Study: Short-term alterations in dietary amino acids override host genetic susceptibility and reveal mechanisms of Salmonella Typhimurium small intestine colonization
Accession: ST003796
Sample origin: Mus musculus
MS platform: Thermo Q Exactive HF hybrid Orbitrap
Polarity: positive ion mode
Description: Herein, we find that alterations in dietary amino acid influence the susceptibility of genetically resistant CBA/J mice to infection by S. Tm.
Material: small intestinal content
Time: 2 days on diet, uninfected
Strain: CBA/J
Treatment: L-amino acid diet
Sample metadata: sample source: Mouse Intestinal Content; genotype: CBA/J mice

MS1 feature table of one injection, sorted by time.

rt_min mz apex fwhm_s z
9.06 332.0949 2.2e6 17 1
9.06 274.0920 7.3e5 21 -
9.06 453.2083 5.3e5 7 -
9.06 492.1922 3.3e5 4 1
9.06 232.0816 1.7e6 19 -
9.06 162.0761 7.7e5 9 -
9.06 308.1145 5.0e5 4 -
9.07 290.1040 9.0e5 5 1
9.07 491.2247 3.6e5 5 1
9.07 268.0945 3.6e5 7 -
9.07 191.0663 1.8e6 2 -
9.07 270.1064 7.4e5 22 -
9.07 336.1398 3.1e5 6 1
9.08 77.5270 6.4e5 18 -
9.08 311.1112 3.2e5 2 -
9.08 188.1156 3.4e5 4 2
9.09 118.0861 9.0e5 2 -
9.09 220.0926 5.5e5 1 -
9.09 354.1505 3.3e5 10 -
9.09 191.0663 1.9e6 4 1
9.09 375.2236 1.8e6 5 1
9.09 440.2250 6.1e5 4 1
9.09 333.1403 5.3e5 6 1
9.09 444.2814 4.4e5 11 -
9.09 318.1294 3.7e5 16 -
9.10 261.1194 1.9e6 4 1
9.10 388.2300 5.3e5 5 -
9.10 379.1821 3.7e5 6 -
9.10 312.1398 3.4e5 16 -
9.10 220.0927 6.9e5 3 1
9.10 389.2393 3.2e5 5 1
9.10 462.2556 3.0e5 4 -
9.11 542.3295 3.8e5 4 -
9.11 467.2247 3.2e5 5 -
9.11 118.0861 9.3e5 7 -
9.11 772.2712 3.8e5 4 1
9.11 814.2815 3.5e5 4 1
9.11 244.1292 3.0e5 4 -
9.12 522.2027 3.0e6 6 -
9.12 347.2287 1.6e6 4 1
9.12 527.1581 9.8e5 4 -
9.12 374.2395 6.9e5 4 1
9.13 268.0955 3.1e5 7 -
9.13 268.1112 3.0e5 7 -
9.13 523.2062 6.0e5 6 1
9.14 329.1565 8.5e5 3 1
9.15 235.0924 7.7e5 6 -
9.15 157.0739 5.6e5 4 -
9.15 158.0924 3.7e5 1 -
9.16 418.2657 1.5e6 4 1
9.16 83.0608 3.4e5 7 -
9.16 439.1419 3.9e5 4 1
9.17 175.1140 7.2e5 2 -
9.17 598.1217 4.1e5 4 1
9.17 255.1073 4.0e5 5 -
9.17 251.0695 2.6e6 5 1
9.17 176.1161 2.2e6 2 -
9.17 70.0651 3.2e5 2 -
9.18 111.0552 5.0e5 7 -
9.18 157.0802 2.3e6 3 -
9.18 331.0262 1.9e6 5 -
9.19 434.1866 2.7e6 4 1
9.19 116.0705 1.1e6 2 -
9.19 505.1379 7.5e5 5 1
9.19 417.1600 6.8e5 5 1
9.20 598.7987 3.3e5 5 -
9.20 176.1161 2.9e6 2 -
9.20 130.0975 2.6e6 3 1
9.20 158.0924 1.2e6 3 1
9.20 292.1136 4.7e5 5 1
9.20 174.5335 4.1e5 6 -
9.20 70.0651 4.1e5 2 -
9.20 175.7074 3.9e5 6 -
9.20 349.2304 2.9e6 4 -
9.20 320.1086 4.4e5 10 -
9.20 389.6954 4.0e5 6 2
9.20 134.0447 3.6e5 27 -
9.21 116.0705 1.1e6 2 1
9.21 523.3422 5.7e5 4 1
9.22 176.1161 2.7e6 2 -
9.22 197.1009 4.0e5 6 -
9.22 350.2336 3.9e5 4 -
9.22 417.1711 8.1e5 5 1
9.22 677.6749 3.3e5 3 -
9.23 260.1716 7.4e5 5 -
9.23 110.0712 2.3e6 4 -
9.24 175.1154 1.0e6 2 -
9.26 272.2023 4.9e5 5 -
9.26 102.1278 4.1e5 77 -
9.27 319.1497 3.7e5 4 1
9.28 343.2086 5.4e5 8 -
9.28 422.1265 1.7e6 4 1
9.29 276.1189 1.2e6 6 1
9.29 333.2129 7.3e5 5 1
9.29 618.3202 6.3e5 5 1
9.31 360.2238 1.2e6 6 1
9.31 374.2395 5.6e5 5 1
9.32 235.0924 2.7e6 5 1
9.32 279.1266 3.2e5 6 -
9.32 280.1389 1.0e6 6 1
9.33 278.1233 2.5e6 6 -
9.33 220.0816 2.3e6 2 -
9.33 247.1036 7.5e5 5 1
9.33 461.2715 7.1e5 5 1
9.33 307.1610 3.7e5 7 -
9.34 147.1128 1.6e6 1 -
9.35 130.0863 2.6e6 1 -
9.35 329.1929 4.9e5 6 -
9.35 323.1447 3.5e5 4 1
9.36 301.1505 8.5e5 3 1
9.36 417.1865 5.3e5 4 1
9.36 418.2657 1.1e6 4 -
9.36 519.3136 3.7e5 4 1
9.37 272.1715 1.5e6 9 -
9.37 435.2397 7.5e5 5 1
9.37 84.0812 3.1e6 1 -
9.37 244.1655 1.1e6 19 1
9.38 435.7415 3.5e5 5 -
9.39 501.3029 1.6e6 6 1
9.40 129.1022 1.5e6 2 -
9.40 257.1243 3.4e6 7 1
9.41 293.2181 5.6e5 4 1
9.41 246.1812 5.2e5 5 1
9.41 651.2815 3.3e5 4 1
9.41 131.0896 2.4e6 5 1
9.41 457.2766 6.5e5 6 -
9.41 148.1098 5.6e5 5 1
9.42 129.1022 1.7e6 2 1
9.42 249.0716 6.5e5 6 -
9.43 442.2029 8.6e5 8 1
9.43 174.1350 5.7e5 5 -
9.45 328.1864 1.2e6 5 1
9.45 133.0971 4.3e5 1 -
9.45 422.7569 2.5e6 6 2
9.45 515.3186 5.9e5 6 1
9.45 844.5067 4.7e5 5 -
9.45 350.1192 4.3e5 6 1
9.47 398.1780 7.6e5 6 -
9.47 406.2117 3.4e5 5 1
9.47 289.1868 3.3e5 5 -
9.47 514.2982 3.1e5 6 1
9.48 345.2130 9.5e5 9 1
9.48 301.1868 8.7e5 5 1
9.48 375.2236 4.2e5 6 1
9.48 614.3038 4.1e5 5 1
9.48 356.1562 3.2e5 6 -
9.48 289.1504 3.1e5 6 -
9.49 133.0971 1.6e6 4 1
9.49 262.1033 1.5e6 6 1
9.49 116.0705 1.5e6 6 1
9.49 115.0865 3.5e5 5 -
9.50 285.1192 2.8e6 4 1
9.50 318.0794 1.1e6 15 1
9.50 374.2145 3.6e5 6 -
9.50 490.2506 3.3e5 6 1
9.50 461.2715 9.1e5 5 1
9.51 299.1348 1.1e6 5 1
9.51 521.2387 3.4e5 5 1
9.53 651.2813 3.1e5 5 -
9.53 298.1508 3.1e5 5 -
9.54 221.0768 1.9e6 5 1
9.54 496.2512 1.2e6 6 1
9.55 317.1930 4.2e5 14 1
9.55 325.1603 3.0e5 9 -
9.55 274.1396 3.0e6 15 1
9.55 527.1581 2.0e6 7 1
9.55 361.2078 6.1e5 7 1
9.55 421.1925 3.9e5 15 -
9.55 386.2394 3.7e5 5 -
9.55 487.2873 3.3e5 6 1
9.56 505.1761 7.4e5 5 1
9.56 85.0288 3.2e5 5 -
9.57 343.1233 9.0e5 5 1
9.57 294.1545 8.5e5 8 -
9.57 342.1392 5.4e5 12 -
9.57 325.1127 1.0e6 5 1
9.57 312.1109 8.4e5 8 1
9.58 280.1390 1.9e6 8 1
9.58 262.1284 5.0e5 9 -
9.58 462.1716 4.2e5 6 -
9.58 328.1058 3.1e5 9 -
9.58 282.1182 3.0e6 8 1
9.58 400.1447 1.6e6 11 1
9.58 328.1389 1.5e6 8 1
9.58 444.1709 1.5e6 18 -
9.58 247.1400 1.4e6 4 1
9.58 800.2660 8.8e5 7 1
9.58 264.1077 7.7e5 9 1
9.58 524.2078 6.6e5 5 1
9.58 351.1872 6.1e5 13 -
9.58 414.1603 4.2e5 9 -
9.58 910.3138 3.5e5 5 1
9.58 715.3153 3.2e5 8 -
9.58 376.1459 3.2e5 6 1
9.58 367.1498 3.1e5 9 1
9.59 162.0761 6.1e5 22 -
9.59 234.0971 3.3e5 10 -
9.59 163.0601 3.2e5 6 -
9.59 260.0766 3.9e5 11 -
9.59 445.1743 3.3e5 17 -
9.60 260.1128 6.9e5 9 1
9.60 260.0529 6.0e5 5 -
9.60 262.1760 3.7e5 5 1
9.60 350.1919 5.7e5 13 -
9.60 248.0876 3.1e5 5 -
9.61 462.2868 3.6e5 4 2
9.62 416.2501 4.6e5 5 1
9.62 341.1565 4.3e5 5 1
9.62 349.0088 6.2e5 18 -
9.62 430.1553 1.4e6 15 1
9.62 428.1273 3.7e5 7 1
9.63 289.1868 8.2e5 5 1
9.64 365.1817 3.2e5 6 1
9.64 334.1242 4.2e5 6 -
9.65 586.2888 1.2e6 4 2
9.65 386.2143 3.9e5 6 -
9.66 333.2131 5.5e5 4 -
9.66 700.3255 1.2e6 4 1
9.67 175.1190 1.2e6 2 -
9.67 319.1249 7.1e5 5 1
9.68 415.2422 3.2e5 5 2
9.69 257.1243 9.7e5 4 1
9.69 378.1505 3.0e5 5 -
9.69 175.1190 9.9e5 11 -
9.70 336.1875 7.6e5 13 -
9.70 118.0861 9.6e5 34 -
9.70 982.8257 3.6e5 6 1
9.71 378.2476 4.9e5 5 2
9.71 331.1974 6.8e5 5 -
9.72 375.1984 4.0e5 4 1
9.73 219.1339 6.0e5 5 1
9.73 982.4915 4.2e5 6 -
9.73 275.1712 4.2e5 9 1
9.73 284.1352 3.0e6 4 1
9.73 346.2082 6.9e5 7 1
9.73 453.2076 3.5e5 6 -
9.75 689.2105 3.4e5 8 -
9.75 222.6557 1.0e6 5 -
9.77 248.0877 1.7e6 5 -
9.77 213.0982 7.6e5 1 -
9.77 243.1088 1.3e6 4 1
9.77 314.1708 5.3e5 6 -
9.78 344.1810 3.2e5 5 1
9.78 304.1864 3.5e5 8 -
9.79 358.2082 1.3e6 6 1
9.80 304.1614 2.5e6 5 1
9.80 213.0982 1.3e6 3 1
9.80 399.1443 1.2e6 6 -
9.81 337.1557 4.7e5 7 -
9.82 337.1589 1.3e6 7 -
9.82 347.2035 3.1e5 5 -
9.82 337.1827 1.0e6 11 -
9.83 684.2553 1.7e6 10 1
9.83 474.2669 3.2e5 6 1
9.84 337.1616 1.4e6 2 -
9.84 456.7427 4.6e5 5 -
9.84 480.1823 3.6e5 16 -
9.84 319.1973 3.8e5 5 -
9.84 285.1192 4.1e5 5 1
9.85 487.3601 5.3e5 5 -
9.88 130.0975 1.8e6 4 -
9.88 337.1593 1.2e6 6 -
9.88 248.1604 2.6e6 5 1
9.89 654.2936 1.9e6 14 -
9.89 204.1342 8.7e5 1 -
9.89 420.2449 6.2e5 4 -
9.89 337.1445 3.5e5 1 -
9.89 320.1335 5.6e5 14 1
9.90 316.1140 3.7e5 14 -
9.90 472.1659 1.7e6 18 1
9.90 337.1598 1.5e6 3 -
9.90 775.3939 3.8e5 4 1
9.91 337.2013 5.7e5 5 -
9.91 303.1773 4.6e5 5 -
9.91 434.2606 9.5e5 5 -
9.92 175.1190 8.2e5 18 1
9.92 270.1195 6.3e5 6 1
9.92 340.1112 5.3e5 14 -
9.92 392.1295 4.1e5 5 -
9.92 388.2006 3.1e5 5 -
9.93 655.2973 5.5e5 11 -
9.93 570.3243 4.4e5 10 -
9.93 238.1185 3.5e5 16 -
9.93 282.1084 3.5e5 14 -
9.93 380.1121 3.5e5 6 1
9.94 319.1610 2.1e6 14 1
9.94 130.0975 2.0e6 3 -
9.94 332.1927 1.2e6 5 1
9.94 309.1545 3.0e5 4 -
9.94 111.0552 9.0e5 14 -
9.94 371.0408 4.2e5 12 -
9.94 289.1505 4.0e5 18 1
9.95 84.2922 1.8e6 8 -
9.95 337.1827 1.5e6 11 -
9.95 310.1629 3.3e5 2 -
9.96 517.2745 4.1e5 4 -
9.96 130.0975 2.1e6 3 -
9.96 337.1593 1.6e6 4 -
9.96 300.1189 1.2e6 15 1
9.96 376.1456 3.4e5 8 -
9.97 290.1457 1.9e6 6 -
9.97 535.2928 8.0e5 3 2
9.97 310.1628 3.1e5 1 -
9.98 156.0768 7.9e5 7 -
9.98 360.1499 5.5e5 5 1
9.98 337.1966 3.0e5 2 -
9.99 243.1087 5.6e5 5 -
9.99 319.1266 3.4e5 6 -
9.99 265.1757 1.8e6 17 -
9.99 309.1739 4.3e5 4 -
9.99 732.3674 3.5e5 6 -
10.00 262.1397 2.1e6 15 -
10.00 338.1862 3.0e5 4 -
10.01 335.1559 1.7e6 25 -
10.01 309.1546 5.5e5 6 -
10.01 276.1553 2.9e6 10 1
10.01 285.1192 1.2e6 4 -
10.01 488.9153 3.2e5 4 -
10.01 262.1508 2.5e6 5 1
10.01 130.0975 2.3e6 2 -
10.01 337.1833 2.2e6 6 -
10.01 310.1629 4.7e5 3 -
10.02 683.3954 4.8e5 4 2
10.02 205.1183 8.3e5 5 -
10.02 305.1820 4.4e5 6 -
10.03 337.1434 3.6e5 2 -
10.03 337.2008 3.3e5 3 -
10.04 271.1035 1.3e6 6 1
10.04 309.1759 7.2e5 6 -
10.04 303.1773 3.0e5 6 -
10.04 289.1616 1.2e6 5 -
10.04 267.1562 8.6e5 6 1
10.04 359.1534 7.2e5 24 -
10.04 338.7451 6.4e5 19 -
10.05 309.1547 7.9e5 3 -
10.05 488.2573 5.5e5 4 -
10.05 364.1347 3.7e5 5 -
10.05 291.1660 1.9e6 18 1
10.05 275.1712 1.9e6 7 1
10.06 130.0975 2.4e6 2 -
10.06 84.2923 2.0e6 5 -
10.06 673.3358 3.0e6 13 1
10.06 335.6087 6.7e5 19 -
10.07 92.0372 3.8e5 9 -
10.07 335.6019 3.0e5 19 -
10.07 84.2916 2.1e6 7 -
10.07 194.6496 3.2e5 5 -
10.08 645.3298 7.4e5 9 -
10.08 390.0827 3.1e5 9 -
10.08 309.1746 1.0e6 14 -
10.08 388.2916 8.8e5 5 -
10.09 309.1551 9.3e5 5 -
10.09 337.1872 7.5e5 5 -
10.09 74.0964 3.5e6 3 -
10.10 337.1604 2.0e6 6 -
10.10 337.1973 3.7e5 4 -
10.10 360.1987 5.6e5 6 -
10.11 337.1619 1.6e6 3 -
10.11 309.1425 3.1e5 3 -
10.12 310.1630 9.7e5 4 -
10.12 162.0761 6.7e5 45 -
10.13 309.1551 1.3e6 6 -
10.13 684.2552 3.6e5 6 1
10.13 310.1630 1.1e6 1 -
10.14 805.3887 3.8e5 9 2
10.15 84.0812 1.2e6 8 1
10.15 335.6796 5.0e5 4 -
10.15 310.1630 1.3e6 1 -
10.16 84.0812 1.3e6 2 1
10.17 130.0863 4.8e5 11 -
10.17 309.1547 1.5e6 4 -
10.17 128.0705 3.3e5 14 -
10.18 539.3299 9.2e5 5 1
10.18 401.0607 1.0e6 6 1
10.19 312.1728 4.2e5 13 -
10.19 310.1631 1.6e6 3 -
10.19 84.0812 1.4e6 2 -
10.20 389.2140 1.0e6 5 1
10.20 307.1498 8.6e5 11 -
10.20 252.1634 7.0e5 14 1
10.20 274.1477 3.3e5 10 -
10.21 289.1617 4.7e5 6 -
10.21 310.1632 1.7e6 4 -
10.21 274.1284 5.5e5 10 1
10.21 310.5468 4.8e5 11 -
10.21 102.0914 3.2e5 14 -
10.22 77.2898 1.6e6 2 -
10.22 307.7931 5.2e5 11 -
10.22 320.1813 3.2e5 6 -
10.22 497.7691 3.1e5 4 2
10.22 626.2877 5.6e5 14 -
10.22 362.0769 3.8e5 10 -
10.23 617.3237 3.4e6 8 1
10.23 273.1444 2.1e6 12 -
10.23 331.1474 1.6e6 13 -
10.23 292.1583 7.7e5 11 1
10.25 77.2900 1.4e6 6 -
10.25 77.2906 6.6e5 3 -
10.25 147.1128 6.0e5 14 -
10.25 332.1927 5.2e5 6 -
